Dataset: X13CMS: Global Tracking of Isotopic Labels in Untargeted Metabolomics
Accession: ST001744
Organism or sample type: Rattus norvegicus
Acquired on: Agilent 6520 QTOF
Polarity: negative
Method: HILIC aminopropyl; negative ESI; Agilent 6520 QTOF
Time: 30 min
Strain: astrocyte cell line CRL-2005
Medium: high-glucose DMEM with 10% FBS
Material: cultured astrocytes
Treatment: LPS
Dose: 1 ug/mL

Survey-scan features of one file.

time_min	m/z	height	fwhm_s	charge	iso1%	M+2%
20.09	809.749	3.3e3	55	-	-	-
20.09	1010.619	3.2e3	46	-	-	-
20.11	178.048	7.2e3	77	-	-	-
20.11	440.844	4.5e3	62	-	-	-
20.11	101.071	4.3e3	67	-	-	-
20.11	900.670	3.7e3	19	-	-	-
20.11	841.671	2.6e3	6	-	-	-
20.11	944.830	2.4e3	8	-	-	-
20.11	1015.576	2.3e3	10	-	-	-
20.12	380.889	8.3e3	60	-	-	-
20.12	782.763	6.9e3	49	-	-	-
20.12	1012.608	5.3e3	56	-	-	-
20.12	956.638	4.1e3	53	-	-	-
20.12	958.609	2.7e3	26	-	-	-
20.12	901.578	2.6e3	11	-	-	-
20.12	841.683	2.5e3	10	-	-	-
20.12	636.778	2.4e3	52	-	-	-
20.12	749.791	2.4e3	9	-	-	-
20.12	321.936	2.4e3	42	-	-	-
20.14	492.809	8.9e3	64	-	-	-
20.14	840.723	7.7e3	52	-	-	-
20.14	1016.587	4.6e3	53	-	-	-
20.14	98.967	3.5e3	132	-	-	-
20.14	696.740	3.0e3	58	-	-	-
20.14	698.660	2.8e3	11	-	-	-
20.14	871.622	2.7e3	33	-	-	-
20.14	665.853	2.5e3	7	-	-	-
20.15	1014.600	6.0e3	53	-	-	-
20.15	842.683	4.2e3	4	-	-	-
20.15	754.706	3.4e3	53	-	-	-
20.15	783.681	2.9e3	20	-	-	-
20.15	872.611	2.7e3	46	-	-	-
20.15	727.674	2.7e3	12	-	-	-
20.15	931.554	2.3e3	12	-	-	-
20.17	610.724	1.0e4	59	-	-	-
20.17	725.724	3.3e3	39	-	-	-
20.17	876.527	3.1e3	41	-	-	-
20.17	755.694	2.9e3	13	-	-	-
20.17	785.637	2.8e3	8	-	-	-
20.17	1018.524	2.8e3	5	-	-	-
20.17	638.782	2.4e3	41	-	-	-
20.17	814.646	2.3e3	14	-	-	-
20.17	1190.464	2.3e3	55	-	-	-
20.18	614.717	8.2e3	59	-	-	-
20.18	608.726	4.6e3	64	-	-	-
20.18	666.685	3.4e3	55	-	-	-
20.18	874.540	3.1e3	33	-	-	-
20.18	666.761	2.9e3	14	-	-	-
20.18	878.506	2.9e3	7	-	-	-
20.18	812.672	2.7e3	20	-	-	-
20.18	959.543	2.4e3	16	-	-	-
20.18	988.541	2.4e3	50	-	-	-
20.18	873.575	2.3e3	13	-	-	-
20.18	929.579	2.3e3	27	-	-	-
20.20	550.768	6.7e3	62	-	-	-
20.20	843.636	3.2e3	43	-	-	-
20.20	701.648	3.2e3	26	-	-	-
20.20	961.509	2.7e3	36	-	-	-
20.20	694.739	2.5e3	42	-	-	-
20.22	498.801	6.3e3	63	-	-	-
20.22	729.636	4.3e3	63	-	-	-
20.23	699.660	3.9e3	32	-	-	-
20.23	756.620	2.8e3	10	-	-	-
20.23	306.033	2.3e3	22	-	-	-
20.25	786.597	9.0e3	38	1	54	95
20.25	668.685	8.9e3	58	1	24	-
20.25	900.531	5.5e3	11	-	-	-
20.25	674.665	4.8e3	69	-	-	-
20.25	758.618	4.3e3	45	-	-	-
20.25	725.723	2.7e3	12	-	-	-
20.25	671.663	2.6e3	6	-	-	-
20.25	843.619	2.5e3	10	-	-	-
20.26	846.549	6.3e3	35	-	-	-
20.26	784.601	4.4e3	13	-	-	-
20.26	759.615	3.7e3	30	1	67	57
20.28	848.534	4.6e3	21	-	-	-
20.28	757.622	3.9e3	41	-	-	-
20.28	875.526	3.5e3	30	-	-	-
20.28	876.516	3.4e3	8	-	-	-
20.28	934.488	3.3e3	22	1	87	-
20.28	933.496	3.2e3	34	-	-	-
20.28	558.755	2.9e3	66	-	-	-
20.28	961.481	2.8e3	18	-	-	-
20.28	702.644	2.6e3	21	-	-	-
20.28	224.022	2.5e3	59	-	-	-
20.29	730.633	9.8e3	60	-	-	-
20.29	908.497	6.5e3	37	-	-	-
20.29	790.548	5.5e3	5	-	-	-
20.29	962.470	4.8e3	33	1	75	95
20.29	700.655	4.3e3	27	-	-	-
20.29	905.505	4.1e3	27	-	-	-
20.31	556.759	7.4e3	63	-	-	-
20.31	726.643	7.1e3	45	-	-	-
20.31	1022.420	4.4e3	35	-	-	-
20.31	1140.333	4.4e3	33	-	-	-
20.31	701.630	3.5e3	10	-	-	-
20.31	731.625	3.3e3	12	-	-	-
20.31	785.607	2.8e3	9	-	-	-
20.31	1021.434	2.3e3	12	-	-	-
20.32	882.521	4.4e3	22	-	-	-
20.32	1136.348	4.2e3	36	-	-	-
20.32	616.714	3.6e3	65	-	-	-
20.32	935.471	2.7e3	10	-	-	-
20.32	991.451	2.3e3	14	-	-	-
20.34	732.622	5.9e3	22	-	-	-
20.34	844.558	5.5e3	34	1	66	-
20.34	1080.380	5.1e3	35	1	34	72
20.34	1138.341	4.9e3	36	-	-	-
20.34	884.520	4.1e3	35	-	-	-
20.34	646.606	3.9e3	19	-	-	-
20.36	400.928	3.6e3	11	-	-	-
20.36	851.459	3.4e3	31	-	-	-
20.36	792.575	3.2e3	19	-	-	-
20.36	938.399	2.4e3	45	-	-	-
20.36	671.673	2.3e3	15	-	-	-
20.37	645.611	4.8e3	39	-	-	-
20.37	880.496	4.3e3	11	-	-	-
20.37	1020.434	4.2e3	38	-	-	-
20.37	1078.389	4.2e3	34	-	-	-
20.37	849.470	4.1e3	33	-	-	-
20.37	702.573	4.1e3	39	-	-	-
20.37	878.476	3.7e3	6	-	-	-
20.37	909.414	3.3e3	33	-	-	-
20.37	1076.404	2.7e3	12	-	-	-
20.37	823.461	2.4e3	8	-	-	-
20.39	674.584	5.7e3	29	-	-	-
20.39	673.593	4.7e3	38	-	-	-
20.39	704.566	4.6e3	32	-	-	-
20.39	820.482	4.5e3	38	-	-	-
20.39	731.550	3.8e3	13	-	-	-
20.39	1018.437	2.6e3	11	-	-	-
20.39	372.849	2.6e3	61	-	-	-
20.40	703.574	5.0e3	43	-	-	-
20.40	646.595	4.6e3	9	-	-	-
20.40	294.841	3.8e3	53	-	-	-
20.40	877.471	3.6e3	17	-	-	-
20.40	643.622	3.5e3	40	-	-	-
20.40	705.563	3.3e3	21	-	-	-
20.40	847.498	2.9e3	13	-	-	-
20.40	818.490	2.8e3	23	-	-	-
20.40	160.008	2.5e3	92	-	-	-
20.42	174.087	5.9e3	50	-	-	-
20.42	879.447	4.3e3	39	-	-	-
20.42	734.524	3.7e3	7	-	-	-
20.42	881.437	3.2e3	12	-	-	-
20.42	1142.327	3.2e3	15	-	-	-
20.42	1134.350	2.5e3	9	-	-	-
20.42	1111.292	2.3e3	33	1	109	-
20.43	733.542	4.5e3	43	-	-	-
20.43	1430.134	2.3e3	39	-	-	-
20.45	675.587	4.6e3	26	-	-	-
20.45	735.516	2.7e3	12	-	-	-
20.45	1113.280	2.6e3	37	1	101	68
20.47	232.888	4.9e3	185	-	-	-
20.47	821.480	4.5e3	34	-	-	-
20.47	881.421	3.0e3	8	-	-	-
20.47	968.337	2.8e3	8	-	-	-
20.47	210.063	2.7e3	39	-	-	-
20.48	644.611	4.8e3	40	-	-	-
20.48	908.471	4.8e3	7	-	-	-
20.48	850.454	3.7e3	14	-	-	-
20.48	964.439	3.3e3	15	-	-	-
20.48	907.425	3.3e3	25	-	-	-
20.48	677.580	2.6e3	9	-	-	-
20.48	102.056	2.6e3	49	-	-	-
20.48	706.557	2.5e3	20	1	68	-
20.48	350.802	2.5e3	58	-	-	-
20.50	789.487	4.5e3	14	-	-	-
20.50	819.489	3.8e3	39	-	-	-
20.50	910.423	3.1e3	4	-	-	-
20.50	967.381	2.8e3	13	-	-	-
20.50	966.397	2.7e3	5	-	-	-
20.51	791.472	5.2e3	87	-	-	-
20.51	647.604	3.1e3	32	-	-	-
20.51	1112.281	2.5e3	27	-	-	-
20.53	790.465	5.4e3	10	-	-	-
20.53	734.507	4.2e3	15	-	-	-
20.53	823.442	2.8e3	11	-	-	-
20.54	818.482	3.2e3	31	-	-	-
20.54	911.385	2.3e3	8	-	-	-
20.56	793.460	4.7e3	15	-	-	-
20.56	676.579	3.8e3	16	-	-	-
20.56	878.440	3.4e3	14	-	-	-
20.56	764.438	2.7e3	8	-	-	-
20.56	878.523	2.5e3	8	-	-	-
20.56	156.966	2.4e3	81	-	-	-
20.57	732.539	4.7e3	21	-	-	-
20.57	672.587	3.2e3	13	-	-	-
20.57	910.406	3.1e3	8	-	-	-
20.57	877.461	2.9e3	22	-	-	-
20.57	937.404	2.7e3	37	-	-	-
20.59	882.519	3.3e3	22	-	-	-
20.59	880.451	3.1e3	7	-	-	-
20.61	676.506	6.3e3	16	-	-	-
20.62	822.450	3.3e3	9	-	-	-
20.64	882.374	3.3e3	11	-	-	-
20.65	704.554	3.3e3	9	-	-	-
20.65	701.590	2.5e3	11	-	-	-
20.68	186.037	8.3e3	64	-	-	-
20.68	881.387	3.2e3	10	-	-	-
